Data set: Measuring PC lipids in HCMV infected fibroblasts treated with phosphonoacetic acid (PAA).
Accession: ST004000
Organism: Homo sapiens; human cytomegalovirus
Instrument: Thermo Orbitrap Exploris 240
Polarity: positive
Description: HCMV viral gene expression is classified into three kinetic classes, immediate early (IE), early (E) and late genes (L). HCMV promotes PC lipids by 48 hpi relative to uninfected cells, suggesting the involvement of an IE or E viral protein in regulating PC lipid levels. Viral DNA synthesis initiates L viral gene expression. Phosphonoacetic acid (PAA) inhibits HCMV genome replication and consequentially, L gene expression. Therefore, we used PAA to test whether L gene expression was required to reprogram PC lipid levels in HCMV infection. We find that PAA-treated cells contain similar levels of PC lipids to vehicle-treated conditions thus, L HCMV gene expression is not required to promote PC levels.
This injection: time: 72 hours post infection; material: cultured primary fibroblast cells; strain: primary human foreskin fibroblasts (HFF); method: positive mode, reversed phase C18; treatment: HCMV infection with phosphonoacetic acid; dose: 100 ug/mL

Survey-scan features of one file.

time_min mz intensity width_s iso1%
7.29 1543.148 4.0e5 9 -
7.31 414.270 7.2e5 17 -
7.31 296.215 5.8e5 17 -
7.31 225.196 5.6e5 19 -
7.31 752.520 4.5e5 7 -
7.32 891.680 8.2e5 8 76
7.32 821.601 7.9e5 5 -
7.32 905.695 6.9e5 5 -
7.32 863.648 6.2e5 4 -
7.32 862.557 4.6e5 9 -
7.32 600.519 4.0e5 5 -
7.32 842.581 3.6e5 4 -
7.32 905.530 3.4e5 4 -
7.34 846.541 5.1e5 6 -
7.34 828.575 4.8e5 9 -
7.34 767.574 4.1e5 8 -
7.34 430.244 3.8e5 13 -
7.36 558.472 4.5e5 6 -
7.36 339.345 4.1e5 9 -
7.37 820.585 5.8e5 18 -
7.37 934.639 4.9e5 6 -
7.39 816.607 5.7e5 5 -
7.40 825.648 7.5e5 4 -
7.40 1482.088 6.3e5 7 -
7.40 730.570 4.7e5 10 -
7.45 1503.117 8.2e5 5 -
7.51 758.221 7.1e5 24 -
7.53 721.584 7.0e5 12 -
7.59 1534.087 7.3e5 5 -
7.62 843.594 7.4e5 14 -
7.66 754.536 6.4e5 8 -
7.67 918.541 7.1e5 9 -
7.69 707.542 5.0e5 6 -
7.70 1462.119 6.3e5 5 138
7.70 1534.115 5.9e5 6 -
7.70 848.557 5.0e5 6 -
7.72 803.664 7.0e5 7 54
7.72 746.507 6.8e5 5 -
7.74 1428.077 5.6e5 4 -
7.74 436.325 4.2e5 16 -
7.74 1560.124 2.9e5 9 -
7.75 740.499 6.5e5 5 -
7.75 780.551 6.4e5 12 -
7.75 820.584 5.3e5 17 -
7.75 1456.105 3.3e5 6 -
7.77 858.598 4.8e5 9 74
7.77 798.655 4.6e5 10 -
7.77 257.188 2.9e5 22 -
7.78 502.293 8.0e5 5 -
7.78 1278.912 4.2e5 4 -
7.78 1538.149 4.2e5 6 -
7.80 796.524 6.4e5 8 -
7.80 782.650 6.0e5 7 63
7.80 845.610 4.6e5 15 -
7.80 790.513 4.0e5 7 -
7.80 1480.111 3.3e5 5 -
7.80 1504.106 3.3e5 6 -
7.80 841.578 2.7e5 10 -
7.82 772.524 5.3e5 6 -
7.82 781.620 4.2e5 7 -
7.82 760.222 4.0e5 9 -
7.82 1544.100 2.4e5 8 -
7.83 818.590 4.6e5 10 -
7.83 829.679 3.1e5 8 -
7.83 866.588 2.1e5 8 -
7.83 367.377 1.9e5 5 -
7.85 586.504 7.6e5 5 42
7.85 853.679 4.1e5 11 78
7.85 681.484 3.5e5 12 -
7.85 820.522 3.5e5 8 -
7.85 970.572 2.8e5 4 -
7.85 1505.113 2.5e5 9 -
7.85 472.436 2.1e5 11 -
7.86 814.534 5.4e5 8 -
7.86 839.664 4.4e5 11 -
7.86 704.580 3.7e5 10 -
7.86 690.544 2.3e5 7 -
7.88 844.606 8.1e5 16 -
7.88 1521.107 4.6e5 7 -
7.88 1548.131 4.1e5 6 -
7.88 857.675 3.6e5 10 79
7.88 629.552 2.7e5 6 -
7.88 578.442 2.4e5 9 -
7.89 808.526 7.1e5 6 43
7.89 667.671 6.6e5 4 -
7.89 668.675 6.4e5 4 -
7.89 1562.115 3.8e5 8 106
7.89 850.572 3.8e5 17 -
7.89 819.517 3.8e5 12 -
7.89 1556.163 3.7e5 15 -
7.89 1529.122 2.8e5 5 -
7.89 214.217 2.5e5 21 -
7.91 805.642 8.1e5 6 -
7.91 819.659 7.2e5 5 -
7.91 822.659 5.6e5 8 -
7.91 1122.788 4.2e5 4 63
7.91 704.523 4.1e5 17 -
7.91 1144.769 3.5e5 5 -
7.91 1580.161 3.0e5 7 -
7.91 590.434 2.0e5 8 -
7.93 856.653 3.9e5 10 -
7.93 1011.694 3.0e5 5 -
7.94 1073.855 4.5e5 4 -
7.94 523.472 2.9e5 4 -
7.94 756.553 2.8e5 7 -
7.94 1365.898 2.6e5 5 -
7.96 850.631 5.2e5 11 -
7.96 738.544 3.1e5 11 -
7.97 532.339 4.1e5 10 -
7.99 761.652 4.3e5 5 -
7.99 849.625 4.0e5 7 -
7.99 507.387 2.9e5 11 -
7.99 918.541 2.7e5 11 -
7.99 367.376 2.1e5 11 -
7.99 226.217 1.9e5 11 -
8.01 962.548 3.9e5 9 -
8.01 970.572 3.7e5 7 -
8.01 873.705 2.7e5 11 -
8.01 969.626 2.4e5 9 -
8.02 452.364 6.6e5 32 -
8.02 895.577 6.6e5 11 -
8.02 280.162 4.9e5 77 -
8.02 875.719 3.5e5 8 -
8.02 805.594 3.2e5 7 -
8.02 1599.208 3.1e5 4 -
8.02 576.417 2.4e5 16 -
8.04 800.108 7.4e5 6 -
8.04 811.100 6.6e5 6 -
8.04 773.653 5.5e5 8 55
8.04 870.623 2.0e5 7 -
8.05 640.587 4.3e5 8 -
8.05 757.590 4.2e5 8 -
8.05 807.569 3.1e5 4 -
8.05 610.185 3.1e5 6 -
8.05 868.556 3.0e5 9 -
8.05 888.648 2.9e5 12 -
8.05 495.414 2.9e5 10 -
8.05 816.547 2.7e5 8 -
8.05 733.592 1.9e5 4 -
8.05 550.411 1.4e5 6 -
8.07 668.619 6.1e5 6 -
8.07 784.620 5.7e5 18 74
8.07 669.622 4.3e5 6 -
8.07 819.605 3.3e5 16 -
8.07 219.174 2.6e5 15 -
8.09 626.571 6.3e5 7 48
8.09 704.558 5.0e5 6 51
8.09 589.480 4.1e5 7 -
8.09 480.308 3.1e5 7 -
8.09 202.180 2.4e5 5 -
8.10 1174.759 7.0e5 4 74
8.10 821.652 6.9e5 11 -
8.10 812.544 5.6e5 17 68
8.10 823.604 5.5e5 4 -
8.10 654.603 3.7e5 7 -
8.12 852.588 3.5e5 5 -
8.15 1184.801 7.1e5 6 82
8.15 652.588 5.8e5 7 -
8.15 615.496 3.1e5 8 -
8.15 893.660 2.9e5 7 -
8.16 818.587 5.7e5 6 -
8.16 816.606 5.6e5 4 -
8.16 1091.686 3.6e5 7 -
8.16 436.342 2.9e5 10 -
8.18 1075.713 8.0e5 4 76
8.18 792.567 7.0e5 7 -
8.18 762.559 6.8e5 6 -
8.18 871.646 6.4e5 7 -
8.18 607.389 6.0e5 5 -
8.18 837.684 4.6e5 11 -
8.18 694.497 3.4e5 5 -
8.20 587.549 6.6e5 4 -
8.20 972.589 6.5e5 12 -
8.20 846.622 5.7e5 13 -
8.20 773.539 3.2e5 5 -
8.20 762.528 3.0e5 19 -
8.21 803.575 7.3e5 11 -
8.21 831.696 4.1e5 8 -
8.21 694.634 4.0e5 9 -
8.21 237.164 3.6e5 30 -
8.21 611.543 3.5e5 9 -
8.23 825.557 2.3e5 5 -
8.23 610.184 1.9e5 14 -
8.24 825.685 4.9e5 9 82
8.26 1138.818 1.8e5 4 -
8.26 719.579 1.8e5 11 -
8.28 872.639 5.1e5 25 -
8.28 824.615 4.9e5 11 -
8.28 800.554 2.3e5 8 -
8.28 842.592 2.2e5 10 -
8.29 945.625 3.7e5 7 -
8.29 592.457 1.8e5 13 -
8.29 816.574 1.3e5 12 -
8.29 423.326 1.1e5 21 -
8.31 825.622 5.6e5 10 -
8.31 778.572 5.1e5 6 55
8.31 660.556 4.2e5 4 -
8.31 786.635 2.5e5 7 -
8.31 785.652 2.3e5 7 -
8.31 598.540 1.8e5 7 -
